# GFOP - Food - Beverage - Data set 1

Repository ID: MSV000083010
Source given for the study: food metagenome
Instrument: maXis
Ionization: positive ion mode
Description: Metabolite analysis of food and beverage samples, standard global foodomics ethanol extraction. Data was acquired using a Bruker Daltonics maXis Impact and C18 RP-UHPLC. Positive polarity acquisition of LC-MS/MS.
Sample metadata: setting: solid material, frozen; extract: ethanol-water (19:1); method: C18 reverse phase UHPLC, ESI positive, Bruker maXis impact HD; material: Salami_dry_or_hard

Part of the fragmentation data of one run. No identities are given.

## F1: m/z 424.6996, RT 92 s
mz 103.0553 abund 3, mz 120.0810 abund 100, mz 121.0859 abund 7, mz 127.0518 abund 6, mz 129.0663 abund 3, mz 140.0830 abund 4, mz 145.0635 abund 4, mz 158.0918 abund 4, mz 173.0535 abund 5, mz 175.1194 abund 6, mz 191.1180 abund 9, mz 215.1403 abund 4, mz 219.1181 abund 3, mz 255.1441 abund 26, mz 256.1467 abund 3, mz 272.1732 abund 5, mz 288.0857 abund 14, mz 343.2104 abund 12, mz 359.1214 abund 3

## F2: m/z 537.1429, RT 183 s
mz 129.1010 abund 4, mz 136.0757 abund 6, mz 158.0053 abund 3, mz 159.0120 abund 17, mz 177.0227 abund 89, mz 178.0247 abund 7, mz 195.0328 abund 67, mz 196.0357 abund 5, mz 200.0261 abund 4, mz 205.0177 abund 52, mz 206.0210 abund 4, mz 209.0270 abund 3, mz 213.0414 abund 5, mz 214.0241 abund 10, mz 223.0277 abund 100, mz 224.0283 abund 8, mz 225.0248 abund 3, mz 232.0336 abund 7, mz 241.0386 abund 88, mz 242.0420 abund 11, mz 251.0220 abund 6, mz 279.0703 abund 6, mz 288.0492 abund 15, mz 307.0633 abund 4, mz 325.0752 abund 40, mz 326.0748 abund 10, mz 335.0618 abund 3, mz 353.0698 abund 62, mz 354.0709 abund 16, mz 371.0796 abund 64, mz 372.0838 abund 16, mz 389.0898 abund 23

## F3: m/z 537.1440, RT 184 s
mz 129.1012 abund 4, mz 159.0123 abund 22, mz 177.0228 abund 98, mz 178.0244 abund 8, mz 195.0334 abund 70, mz 196.0417 abund 5, mz 200.0232 abund 4, mz 205.0171 abund 44, mz 206.0218 abund 5, mz 209.0287 abund 4, mz 213.0453 abund 5, mz 214.0211 abund 11, mz 223.0279 abund 100, mz 224.0295 abund 9, mz 232.0355 abund 7, mz 241.0381 abund 77, mz 242.0406 abund 7, mz 251.0252 abund 4, mz 279.0714 abund 5, mz 288.0484 abund 18, mz 307.0654 abund 5, mz 325.0756 abund 37, mz 326.0745 abund 8, mz 353.0700 abund 65, mz 354.0729 abund 17, mz 371.0796 abund 74, mz 372.0835 abund 16, mz 389.0915 abund 21

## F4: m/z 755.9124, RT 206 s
mz 70.0660 abund 17, mz 126.0558 abund 15, mz 167.1198 abund 19, mz 195.1130 abund 25, mz 270.1469 abund 31, mz 301.6745 abund 26, mz 349.1906 abund 25, mz 350.1994 abund 48, mz 350.6967 abund 22, mz 367.1982 abund 100, mz 368.2006 abund 25, mz 398.7253 abund 37, mz 399.2289 abund 25, mz 447.2496 abund 21, mz 464.2518 abund 94, mz 465.2551 abund 19, mz 475.7684 abund 56, mz 476.2673 abund 32, mz 476.7693 abund 16, mz 505.2797 abund 12, mz 524.2935 abund 42, mz 524.7920 abund 35, mz 525.2910 abund 14, mz 560.3058 abund 10, mz 561.3036 abund 60, mz 562.3073 abund 30, mz 572.8163 abund 69, mz 573.3190 abund 47, mz 573.8215 abund 16, mz 602.3409 abund 14, mz 621.3454 abund 12, mz 621.8430 abund 22, mz 622.3325 abund 11, mz 698.3791 abund 12, mz 747.3972 abund 9, mz 755.9128 abund 91

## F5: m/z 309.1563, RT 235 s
mz 109.0999 abund 3, mz 110.0340 abund 4, mz 110.0730 abund 5, mz 114.0663 abund 85, mz 115.0706 abund 5, mz 120.0820 abund 5, mz 137.0452 abund 100, mz 138.0488 abund 8, mz 138.1250 abund 4, mz 149.0104 abund 5, mz 150.0655 abund 17, mz 151.1164 abund 3, mz 152.0560 abund 11, mz 153.1370 abund 23, mz 168.0758 abund 15, mz 196.0708 abund 4, mz 263.1509 abund 6, mz 264.1705 abund 12, mz 292.1657 abund 71, mz 293.1684 abund 13

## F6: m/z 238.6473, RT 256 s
mz 106.0657 abund 33, mz 110.0716 abund 29, mz 133.0772 abund 42, mz 134.0858 abund 33, mz 138.0568 abund 33, mz 145.0818 abund 50, mz 148.1126 abund 32, mz 151.1250 abund 32, mz 161.0999 abund 37, mz 173.0931 abund 39, mz 186.1022 abund 65, mz 187.1016 abund 48, mz 188.1037 abund 64, mz 189.1031 abund 34, mz 194.1554 abund 29, mz 200.1170 abund 29, mz 201.1147 abund 100, mz 216.1418 abund 46, mz 218.1748 abund 36, mz 219.1037 abund 37, mz 230.1668 abund 60, mz 231.1018 abund 37

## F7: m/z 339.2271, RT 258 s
mz 114.0669 abund 7, mz 135.1176 abund 4, mz 137.0459 abund 3, mz 168.1384 abund 4, mz 227.1638 abund 4, mz 237.1604 abund 3, mz 278.2116 abund 4, mz 280.2007 abund 4, mz 290.1868 abund 32, mz 291.1903 abund 6, mz 308.1969 abund 100, mz 309.2006 abund 18, mz 321.2169 abund 5, mz 339.2289 abund 13

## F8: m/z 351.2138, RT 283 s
mz 86.0977 abund 18, mz 110.0705 abund 7, mz 114.0652 abund 25, mz 135.0441 abund 20, mz 137.0452 abund 25, mz 139.1251 abund 6, mz 145.1030 abund 7, mz 149.1351 abund 4, mz 151.1154 abund 4, mz 163.0803 abund 4, mz 163.1146 abund 4, mz 171.0781 abund 6, mz 173.0964 abund 4, mz 173.1323 abund 5, mz 184.0764 abund 6, mz 194.1529 abund 5, mz 201.0916 abund 18, mz 202.0974 abund 6, mz 211.0730 abund 5, mz 216.1392 abund 4, mz 229.0814 abund 10, mz 236.1653 abund 5, mz 250.1501 abund 4, mz 260.1765 abund 5, mz 265.1960 abund 4, mz 292.2035 abund 9, mz 304.2013 abund 26, mz 305.2039 abund 4, mz 322.1665 abund 5, mz 322.2123 abund 100, mz 323.2209 abund 8, mz 332.1861 abund 6, mz 333.2037 abund 5, mz 336.2324 abund 9, mz 349.1941 abund 4, mz 351.2161 abund 39

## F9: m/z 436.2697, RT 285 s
mz 97.1019 abund 4, mz 114.0675 abund 17, mz 124.0394 abund 100, mz 125.0412 abund 10, mz 125.0970 abund 11, mz 135.1156 abund 3, mz 137.0464 abund 3, mz 161.1330 abund 4, mz 193.1234 abund 3, mz 308.2190 abund 5, mz 349.1980 abund 3, mz 376.2571 abund 4, mz 422.2618 abund 6, mz 436.2713 abund 7

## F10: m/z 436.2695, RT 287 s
mz 95.0860 abund 4, mz 97.1012 abund 4, mz 99.0818 abund 4, mz 105.0708 abund 3, mz 109.0680 abund 4, mz 114.0655 abund 27, mz 121.0981 abund 3, mz 124.0387 abund 100, mz 125.0405 abund 7, mz 125.0978 abund 6, mz 133.1017 abund 4, mz 135.1167 abund 4, mz 137.0453 abund 12, mz 151.1137 abund 4, mz 208.1105 abund 4, mz 250.1554 abund 11, mz 252.1740 abund 3, mz 289.1820 abund 5, mz 322.1772 abund 3, mz 376.2621 abund 5, mz 422.2637 abund 14, mz 433.2331 abund 3, mz 434.2907 abund 5, mz 436.2694 abund 8

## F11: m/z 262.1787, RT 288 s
mz 81.0706 abund 4, mz 83.0604 abund 4, mz 95.0603 abund 4, mz 105.0446 abund 3, mz 107.0872 abund 4, mz 110.0349 abund 3, mz 110.0720 abund 100, mz 111.0740 abund 4, mz 114.0656 abund 9, mz 122.0694 abund 12, mz 128.9880 abund 3, mz 131.0016 abund 4, mz 136.0949 abund 3, mz 137.0465 abund 21, mz 146.0690 abund 4, mz 152.0786 abund 8, mz 156.0770 abund 44, mz 164.0792 abund 7, mz 177.0533 abund 3, mz 181.1076 abund 8, mz 192.0773 abund 3, mz 210.0894 abund 7, mz 231.0367 abund 3

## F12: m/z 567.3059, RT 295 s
mz 125.0955 abund 3, mz 137.0461 abund 100, mz 138.0469 abund 6, mz 151.1134 abund 4, mz 171.1018 abund 4, mz 261.1707 abund 5, mz 277.2157 abund 18, mz 295.2265 abund 21, mz 296.2309 abund 5, mz 413.2548 abund 30, mz 414.2612 abund 7, mz 431.2669 abund 29, mz 432.2699 abund 8, mz 549.2927 abund 24, mz 550.2959 abund 11, mz 567.3040 abund 18

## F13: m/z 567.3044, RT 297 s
mz 99.0809 abund 5, mz 137.0459 abund 100, mz 138.0490 abund 6, mz 151.1128 abund 8, mz 179.1441 abund 4, mz 277.2160 abund 16, mz 295.2274 abund 23, mz 296.2293 abund 5, mz 413.2554 abund 32, mz 414.2577 abund 11, mz 431.2657 abund 47, mz 432.2684 abund 14, mz 549.2922 abund 21, mz 550.2955 abund 9, mz 567.3026 abund 24

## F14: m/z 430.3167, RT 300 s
mz 72.0820 abund 12, mz 114.0665 abund 7, mz 116.0707 abund 3, mz 118.0874 abund 27, mz 121.1013 abund 3, mz 137.0473 abund 5, mz 147.1177 abund 3, mz 151.1163 abund 4, mz 184.0755 abund 3, mz 277.2141 abund 7, mz 344.2463 abund 4, mz 427.2662 abund 100, mz 428.2703 abund 78

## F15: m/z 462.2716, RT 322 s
mz 86.0975 abund 11, mz 95.0873 abund 3, mz 109.1025 abund 5, mz 110.0709 abund 5, mz 114.0675 abund 9, mz 121.1004 abund 4, mz 132.1029 abund 10, mz 137.0453 abund 15, mz 139.1115 abund 9, mz 149.1329 abund 3, mz 151.1135 abund 8, mz 152.0568 abund 100, mz 153.0593 abund 6, mz 184.0750 abund 6, mz 193.1210 abund 3, mz 275.1983 abund 4, mz 293.2087 abund 7, mz 367.1788 abund 6, mz 385.1920 abund 4, mz 444.2106 abund 3, mz 444.2576 abund 18, mz 445.2619 abund 5, mz 460.2421 abund 6, mz 460.2679 abund 6, mz 462.2732 abund 18

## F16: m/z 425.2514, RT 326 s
mz 113.0208 abund 5, mz 114.0665 abund 9, mz 151.1107 abund 3, mz 295.2238 abund 3, mz 317.2074 abund 11, mz 318.2118 abund 3, mz 333.1758 abund 10, mz 335.2201 abund 100, mz 336.2221 abund 18, mz 351.1837 abund 26, mz 352.1873 abund 5, mz 369.1947 abund 17, mz 370.2023 abund 5, mz 406.2675 abund 4, mz 423.2373 abund 3, mz 425.2505 abund 72

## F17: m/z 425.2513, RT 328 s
mz 113.0215 abund 7, mz 114.0668 abund 10, mz 132.0791 abund 4, mz 135.1184 abund 4, mz 277.2146 abund 3, mz 317.2094 abund 14, mz 318.2124 abund 4, mz 333.1722 abund 10, mz 335.2199 abund 100, mz 336.2242 abund 20, mz 337.2265 abund 4, mz 351.1855 abund 28, mz 352.1873 abund 4, mz 369.1972 abund 23, mz 370.1961 abund 6, mz 406.2708 abund 5, mz 425.2508 abund 73

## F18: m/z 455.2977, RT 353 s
mz 114.0653 abund 14, mz 132.0777 abund 6, mz 137.0488 abund 19, mz 153.0860 abund 5, mz 159.0290 abund 9, mz 184.0759 abund 12, mz 349.1653 abund 5, mz 407.3208 abund 7, mz 453.2515 abund 7, mz 453.2799 abund 10, mz 453.3690 abund 14, mz 455.2974 abund 100

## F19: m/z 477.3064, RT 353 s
mz 99.0822 abund 3, mz 114.0678 abund 5, mz 119.0857 abund 3, mz 125.0949 abund 4, mz 135.1168 abund 4, mz 137.0454 abund 100, mz 138.0499 abund 4, mz 139.1114 abund 3, mz 147.1155 abund 3, mz 151.1126 abund 4, mz 155.1076 abund 3, mz 161.1315 abund 4, mz 184.0735 abund 7, mz 193.1176 abund 4, mz 211.1334 abund 12, mz 227.1635 abund 4, mz 229.0739 abund 4, mz 247.0846 abund 4, mz 277.2180 abund 6, mz 293.2083 abund 11, mz 295.2285 abund 7, mz 337.2761 abund 3, mz 351.1866 abund 3, mz 383.2144 abund 8, mz 401.2190 abund 11, mz 449.2578 abund 4, mz 459.3008 abund 7, mz 477.3068 abund 6

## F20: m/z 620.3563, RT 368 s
mz 277.2169 abund 4, mz 289.9464 abund 4, mz 331.9551 abund 7, mz 333.2041 abund 10, mz 335.2198 abund 100, mz 336.2238 abund 20, mz 337.1063 abund 4, mz 337.2263 abund 3, mz 393.9684 abund 9, mz 413.9748 abund 6, mz 415.9718 abund 7, mz 455.9908 abund 9, mz 475.9943 abund 13, mz 477.9896 abund 23, mz 540.0056 abund 58, mz 541.0092 abund 6, mz 558.0179 abund 24

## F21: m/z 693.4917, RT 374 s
mz 333.2029 abund 6, mz 335.2200 abund 61, mz 336.2230 abund 12, mz 369.1959 abund 6, mz 377.2311 abund 5, mz 378.2347 abund 5, mz 379.2449 abund 15, mz 381.2612 abund 100, mz 382.2651 abund 24, mz 383.2681 abund 3

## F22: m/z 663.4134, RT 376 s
mz 191.1093 abund 3, mz 241.0768 abund 7, mz 251.0966 abund 6, mz 255.0920 abund 4, mz 259.0856 abund 7, mz 269.1061 abund 9, mz 273.0948 abund 4, mz 277.2122 abund 7, mz 280.2638 abund 4, mz 285.1019 abund 9, mz 287.1172 abund 11, mz 295.2270 abund 4, mz 317.2126 abund 4, mz 333.1776 abund 13, mz 335.2194 abund 57, mz 336.2238 abund 14, mz 337.2377 abund 4, mz 349.1970 abund 11, mz 351.1852 abund 53, mz 352.1893 abund 14, mz 353.2039 abund 3, mz 355.1791 abund 4, mz 357.1995 abund 3, mz 365.2402 abund 3, mz 369.1947 abund 100, mz 370.1985 abund 22, mz 371.2067 abund 8, mz 387.2062 abund 13, mz 388.2086 abund 3, mz 622.0308 abund 26, mz 663.4111 abund 20

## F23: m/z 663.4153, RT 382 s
mz 211.0637 abund 5, mz 229.0745 abund 10, mz 247.0860 abund 13, mz 255.0892 abund 4, mz 269.1064 abund 8, mz 273.1005 abund 3, mz 285.1011 abund 8, mz 287.1165 abund 6, mz 333.1748 abund 3, mz 335.2185 abund 20, mz 336.2235 abund 6, mz 349.1981 abund 4, mz 351.1864 abund 40, mz 352.1891 abund 10, mz 369.1955 abund 100, mz 370.1989 abund 23, mz 371.2029 abund 3, mz 387.2066 abund 17, mz 388.2091 abund 4, mz 663.4151 abund 26

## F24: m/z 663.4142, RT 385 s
mz 137.0447 abund 4, mz 184.0729 abund 9, mz 191.1015 abund 4, mz 211.0628 abund 5, mz 247.0854 abund 7, mz 261.1037 abund 7, mz 269.1087 abund 5, mz 273.1017 abund 9, mz 277.2132 abund 5, mz 285.0988 abund 12, mz 287.1209 abund 9, mz 303.2376 abund 4, mz 333.1822 abund 9, mz 335.1726 abund 5, mz 335.2193 abund 100, mz 336.2219 abund 18, mz 337.1060 abund 8, mz 337.2286 abund 11, mz 347.2149 abund 10, mz 348.2187 abund 15, mz 349.1995 abund 22, mz 351.1878 abund 30, mz 352.1901 abund 9, mz 353.2276 abund 5, mz 355.1816 abund 5, mz 357.0584 abund 5, mz 357.2037 abund 5, mz 369.1513 abund 6, mz 369.1938 abund 81, mz 370.1998 abund 17, mz 371.2021 abund 8, mz 387.2048 abund 11, mz 622.0270 abund 52, mz 660.4286 abund 7, mz 661.4097 abund 4, mz 663.4117 abund 29

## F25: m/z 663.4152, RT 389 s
mz 207.0997 abund 3, mz 211.0642 abund 5, mz 213.0795 abund 4, mz 229.0749 abund 15, mz 231.0911 abund 4, mz 247.0854 abund 14, mz 251.0948 abund 7, mz 267.0898 abund 3, mz 269.1067 abund 18, mz 270.1096 abund 3, mz 273.1011 abund 5, mz 285.1016 abund 8, mz 287.1163 abund 13, mz 333.1759 abund 3, mz 335.2201 abund 19, mz 336.2245 abund 5, mz 349.1991 abund 5, mz 351.1854 abund 39, mz 352.1910 abund 8, mz 369.1956 abund 100, mz 370.1992 abund 20, mz 371.2031 abund 5, mz 387.2062 abund 23, mz 388.2098 abund 4, mz 663.4147 abund 30

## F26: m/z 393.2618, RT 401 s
mz 123.1157 abund 1, mz 184.0730 abund 1, mz 192.9598 abund 1, mz 337.2005 abund 1, mz 356.2869 abund 1, mz 377.3138 abund 1, mz 393.2604 abund 100

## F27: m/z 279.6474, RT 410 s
mz 81.0683 abund 11, mz 86.0984 abund 16, mz 93.0706 abund 7, mz 104.1073 abund 49, mz 105.1090 abund 5, mz 112.9909 abund 31, mz 118.9204 abund 8, mz 121.0983 abund 5, mz 124.9998 abund 41, mz 131.0009 abund 16, mz 133.0635 abund 6, mz 133.1034 abund 5, mz 136.9313 abund 17, mz 139.0317 abund 8, mz 148.0370 abund 8, mz 149.0128 abund 9, mz 154.9422 abund 20, mz 162.9456 abund 17, mz 163.0136 abund 12, mz 163.1115 abund 5, mz 163.9495 abund 6, mz 166.0631 abund 9, mz 172.9558 abund 8, mz 180.9567 abund 36, mz 181.0249 abund 6, mz 181.9657 abund 7, mz 184.0730 abund 100, mz 185.0765 abund 10, mz 192.9578 abund 12, mz 198.9674 abund 16, mz 210.9681 abund 6, mz 216.9763 abund 15, mz 224.1061 abund 6, mz 228.9789 abund 8, mz 240.0329 abund 6, mz 240.0968 abund 6

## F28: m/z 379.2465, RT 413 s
mz 149.0116 abund 4, mz 184.0722 abund 7, mz 195.0980 abund 17, mz 317.1849 abund 4, mz 333.2047 abund 10, mz 335.1917 abund 12, mz 353.2002 abund 4, mz 361.3274 abund 4, mz 379.2441 abund 100

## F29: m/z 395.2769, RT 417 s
mz 85.0290 abund 3, mz 184.0734 abund 9, mz 275.1531 abund 3, mz 293.2981 abund 4, mz 305.2960 abund 4, mz 333.2896 abund 20, mz 333.3251 abund 6, mz 334.2932 abund 5, mz 335.1899 abund 4, mz 351.3014 abund 70, mz 352.3022 abund 19, mz 353.3041 abund 3, mz 393.2613 abund 12, mz 393.3495 abund 3, mz 395.2782 abund 100

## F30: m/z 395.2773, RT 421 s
mz 85.0269 abund 3, mz 86.0957 abund 2, mz 121.1025 abund 3, mz 184.0721 abund 11, mz 262.1546 abund 3, mz 395.2771 abund 100
